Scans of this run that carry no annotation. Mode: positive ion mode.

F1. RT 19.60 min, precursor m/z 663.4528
327.0771 (6%)
383.1398 (18%)
439.2020 (49%)
495.2646 (100%)
551.3275 (13%)

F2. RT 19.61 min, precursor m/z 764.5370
101.0694 (25%)
102.0902 (100%)
102.1284 (16%)
109.1031 (9%)
243.1740 (5%)
359.0591 (9%)
453.3639 (4%)
475.2909 (4%)

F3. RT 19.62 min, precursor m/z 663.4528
327.0770 (8%)
383.1391 (18%)
439.2018 (52%)
495.2646 (100%)
551.3262 (11%)

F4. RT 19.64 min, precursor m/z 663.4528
136.0610 (4%)
307.1103 (5%)
327.0754 (7%)
383.1391 (19%)
439.2011 (63%)
495.2646 (100%)
551.3262 (19%)

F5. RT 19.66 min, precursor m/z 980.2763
147.0655 (46%)
207.0321 (12%)
221.0842 (78%)
266.9983 (8%)
281.0501 (100%)
295.1021 (7%)
341.0174 (55%)
355.0676 (38%)
400.9870 (4%)
415.0355 (19%)
429.0881 (36%)
503.1057 (3%)
637.5981 (4%)
792.5898 (3%)

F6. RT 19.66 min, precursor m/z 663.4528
383.1393 (17%)
439.2020 (45%)
495.2643 (100%)
551.3262 (14%)

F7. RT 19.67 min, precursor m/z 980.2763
113.0972 (3%)
119.0839 (4%)
125.0599 (3%)
147.0650 (56%)
207.0311 (33%)
221.0838 (89%)
223.0629 (5%)
265.0200 (6%)
266.9974 (12%)
281.0493 (100%)
295.1018 (10%)
295.2313 (5%)
341.0158 (51%)
355.0690 (54%)
400.9824 (4%)
415.0341 (30%)
429.0883 (39%)
503.1082 (10%)

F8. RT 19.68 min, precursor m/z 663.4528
136.0605 (5%)
327.0773 (7%)
383.1386 (26%)
439.2014 (56%)
495.2650 (100%)
551.3256 (14%)

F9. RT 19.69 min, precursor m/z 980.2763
147.0656 (58%)
207.0307 (26%)
221.0840 (100%)
231.2063 (3%)
266.9987 (8%)
281.0500 (60%)
282.0565 (4%)
295.1035 (6%)
341.0155 (56%)
355.0695 (65%)
369.1187 (6%)
415.0343 (21%)
429.0858 (41%)
475.0031 (5%)
490.3618 (5%)
503.1061 (8%)

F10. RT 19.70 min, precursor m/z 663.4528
136.0604 (9%)
327.0767 (7%)
383.1401 (14%)
439.2022 (60%)
495.2651 (100%)
551.3262 (16%)

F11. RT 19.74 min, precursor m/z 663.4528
109.1000 (3%)
119.0849 (4%)
327.0755 (12%)
383.1389 (21%)
439.2010 (74%)
495.2638 (100%)
551.3264 (8%)

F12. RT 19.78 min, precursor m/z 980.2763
100.0735 (3%)
113.0948 (4%)
147.0650 (56%)
207.0325 (28%)
221.0845 (69%)
266.9986 (13%)
281.0498 (100%)
295.1007 (9%)
326.9642 (5%)
341.0169 (71%)
355.0688 (57%)
369.1253 (3%)
400.9824 (6%)
415.0346 (22%)
429.0881 (35%)
475.0049 (5%)
503.1060 (7%)
636.5768 (3%)
792.5833 (6%)

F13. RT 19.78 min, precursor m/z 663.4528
109.1012 (4%)
111.1181 (3%)
136.0608 (9%)
237.0230 (3%)
255.1186 (4%)
327.0743 (6%)
383.1389 (27%)
439.1996 (75%)
495.2636 (100%)
551.3283 (14%)
607.3849 (6%)

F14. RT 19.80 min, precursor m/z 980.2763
147.0654 (59%)
155.1434 (4%)
187.1466 (4%)
207.0307 (31%)
221.0844 (81%)
266.9980 (5%)
281.0508 (100%)
295.1036 (11%)
295.2279 (3%)
324.9856 (3%)
341.0161 (46%)
355.0680 (47%)
400.9794 (9%)
415.0338 (20%)
429.0861 (27%)
503.1064 (16%)
617.4908 (5%)
792.5898 (4%)

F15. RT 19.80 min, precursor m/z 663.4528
311.1446 (4%)
327.0764 (10%)
383.1387 (28%)
431.3080 (3%)
439.2009 (59%)
495.2643 (100%)
551.3246 (14%)

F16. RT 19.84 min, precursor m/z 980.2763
109.0987 (5%)
147.0656 (21%)
149.0467 (4%)
175.1473 (3%)
207.0309 (27%)
221.0836 (100%)
266.9991 (20%)
281.0506 (83%)
295.0995 (6%)
326.9663 (5%)
341.0157 (57%)
355.0685 (69%)
358.1108 (5%)
369.1224 (5%)
400.9786 (10%)
415.0399 (12%)
429.0894 (31%)
503.1059 (12%)

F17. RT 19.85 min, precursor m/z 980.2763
147.0653 (55%)
207.0324 (28%)
221.0839 (95%)
223.0631 (4%)
254.2194 (4%)
266.9991 (10%)
281.0494 (100%)
282.0508 (4%)
295.1036 (13%)
326.9643 (9%)
341.0155 (48%)
355.0691 (71%)
399.0027 (4%)
400.9832 (5%)
415.0360 (23%)
429.0886 (44%)
503.1033 (12%)
522.4177 (4%)
614.4860 (4%)
792.5959 (3%)

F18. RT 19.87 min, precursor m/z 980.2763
107.0853 (4%)
109.1012 (4%)
135.1142 (4%)
147.0654 (59%)
152.0073 (4%)
207.0305 (23%)
209.0098 (4%)
221.0841 (100%)
267.0002 (14%)
268.9740 (3%)
281.0506 (81%)
295.1001 (13%)
324.9799 (4%)
341.0163 (77%)
355.0692 (90%)
369.1191 (7%)
400.9879 (9%)
415.0351 (30%)
429.0866 (43%)
475.0045 (4%)
489.0549 (6%)
503.1000 (5%)
504.1066 (4%)

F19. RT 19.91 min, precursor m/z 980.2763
109.1011 (4%)
137.0622 (5%)
147.0655 (68%)
161.1324 (3%)
171.1004 (4%)
207.0314 (50%)
221.0840 (85%)
223.0639 (10%)
227.1763 (4%)
236.1751 (4%)
266.9975 (19%)
281.0508 (100%)
295.1016 (17%)
326.9632 (6%)
341.0168 (76%)
355.0682 (78%)
356.0652 (4%)
400.9834 (14%)
415.0327 (27%)
429.0883 (39%)
503.1031 (15%)
507.4031 (4%)

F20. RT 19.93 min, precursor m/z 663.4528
107.0883 (3%)
233.0390 (3%)
327.0769 (9%)
373.1948 (4%)
383.1390 (19%)
439.2011 (69%)
495.2652 (100%)
551.3295 (16%)

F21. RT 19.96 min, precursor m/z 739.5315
105.0702 (2%)
123.0388 (4%)
147.1172 (1%)
185.0438 (1%)
187.1326 (2%)
225.2213 (2%)
259.0710 (4%)
443.3057 (3%)
469.2789 (2%)
482.3865 (1%)
483.2908 (37%)
497.3071 (25%)
499.7926 (1%)
721.4222 (2%)
739.5314 (100%)

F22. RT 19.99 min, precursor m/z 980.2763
133.1008 (4%)
135.1152 (4%)
147.0653 (60%)
181.1565 (4%)
207.0318 (28%)
221.0839 (62%)
266.9971 (15%)
277.2181 (12%)
281.0502 (100%)
295.1025 (10%)
326.9670 (5%)
341.0175 (49%)
355.0680 (56%)
400.9825 (9%)
415.0352 (14%)
429.0874 (39%)
474.9985 (6%)
503.1064 (15%)

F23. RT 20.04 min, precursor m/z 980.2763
107.0816 (9%)
109.1003 (4%)
123.0785 (7%)
145.0979 (5%)
147.0651 (57%)
207.0322 (33%)
221.0845 (89%)
255.1756 (3%)
266.9999 (14%)
281.0503 (100%)
295.1000 (12%)
324.9852 (6%)
326.9631 (5%)
341.0172 (54%)
355.0684 (65%)
369.1227 (3%)
400.9814 (10%)
415.0344 (15%)
429.0866 (47%)
489.0495 (6%)
503.1018 (9%)

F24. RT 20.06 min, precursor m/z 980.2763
121.1026 (3%)
123.1174 (5%)
131.0858 (5%)
139.1104 (7%)
145.0975 (7%)
147.0660 (60%)
151.1135 (4%)
153.0919 (3%)
157.1045 (3%)
165.0915 (4%)
207.0304 (29%)
219.1714 (4%)
221.0841 (81%)
223.0646 (7%)
225.0447 (6%)
266.9989 (13%)
278.2147 (5%)
281.0512 (100%)
292.1965 (4%)
295.1010 (13%)
326.9641 (7%)
334.2394 (3%)
339.0385 (3%)
341.0157 (60%)
342.2497 (4%)
355.0692 (76%)
369.1181 (5%)
400.9827 (6%)
415.0360 (16%)
429.0874 (38%)
475.0000 (5%)
503.1058 (4%)

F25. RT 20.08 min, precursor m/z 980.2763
109.1013 (6%)
121.0994 (7%)
135.0788 (6%)
135.1183 (3%)
147.0653 (66%)
179.1059 (6%)
179.1425 (10%)
207.0306 (20%)
221.0839 (100%)
223.0629 (4%)
266.9979 (15%)
281.0500 (87%)
295.1006 (17%)
295.2243 (6%)
315.2315 (4%)
326.9643 (9%)
341.0175 (90%)
355.0685 (95%)
369.1188 (3%)
400.9760 (5%)
415.0341 (30%)
429.0863 (33%)
503.1059 (8%)
563.0753 (4%)

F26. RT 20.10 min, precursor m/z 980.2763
113.0978 (6%)
123.0781 (3%)
147.0644 (41%)
172.1058 (4%)
207.0320 (47%)
221.0843 (60%)
239.1051 (3%)
266.9985 (8%)
268.9762 (4%)
273.1846 (4%)
281.0498 (100%)
295.1029 (14%)
326.9674 (6%)
341.0163 (59%)
355.0683 (57%)
375.1810 (3%)
400.9824 (7%)
415.0349 (19%)
429.0848 (35%)
489.0475 (3%)
503.1053 (15%)

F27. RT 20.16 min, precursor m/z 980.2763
107.0848 (4%)
139.1096 (4%)
147.0652 (22%)
155.1089 (3%)
165.1257 (3%)
207.0315 (14%)
221.0836 (67%)
261.2072 (3%)
266.9974 (9%)
281.0501 (100%)
291.1928 (5%)
295.1042 (7%)
337.2719 (4%)
341.0172 (39%)
355.0697 (37%)
369.1242 (3%)
391.2426 (3%)
400.9825 (6%)
415.0361 (16%)
429.0872 (52%)
503.1043 (4%)

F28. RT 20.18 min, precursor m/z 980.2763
107.0848 (8%)
111.0780 (3%)
120.0897 (6%)
147.0646 (56%)
149.0425 (4%)
175.1449 (3%)
207.0303 (22%)
210.1208 (3%)
221.0842 (94%)
221.1516 (7%)
222.1549 (6%)
223.1301 (3%)
250.9666 (4%)
266.9990 (16%)
281.0511 (100%)
291.1932 (5%)
295.0997 (9%)
295.2236 (5%)
326.9613 (11%)
341.0166 (85%)
355.0685 (85%)
369.1187 (3%)
400.9866 (4%)
415.0349 (21%)
429.0872 (45%)
475.0021 (5%)
489.0614 (3%)
503.1105 (8%)

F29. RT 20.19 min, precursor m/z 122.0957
104.0478 (14%)
106.0649 (100%)
120.0827 (32%)
122.0966 (8%)

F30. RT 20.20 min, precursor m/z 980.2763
111.1170 (3%)
123.0781 (7%)
124.1197 (3%)
127.0721 (6%)
147.0655 (40%)
149.0423 (7%)
171.1004 (5%)
207.0309 (46%)
221.0848 (100%)
223.1308 (4%)
266.9969 (13%)
281.0499 (96%)
295.1003 (8%)
341.0179 (85%)
355.0687 (93%)
400.9866 (11%)
415.0358 (31%)
429.0871 (59%)
503.1061 (19%)
723.5037 (6%)

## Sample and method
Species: Oldenlandia diffusa
Acquired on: 6545 Q-TOF LC/MS
Preparation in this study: 50% ethanol extract; LC-Q-TOF (Agilent 6545), positive ion mode, data-dependent acquisition.
This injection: extract: 50% ethanol; material: herbal medicine (traditional Chinese medicine) extract
Title: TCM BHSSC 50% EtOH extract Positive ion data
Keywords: TCM, 50% EtOH extract
Repository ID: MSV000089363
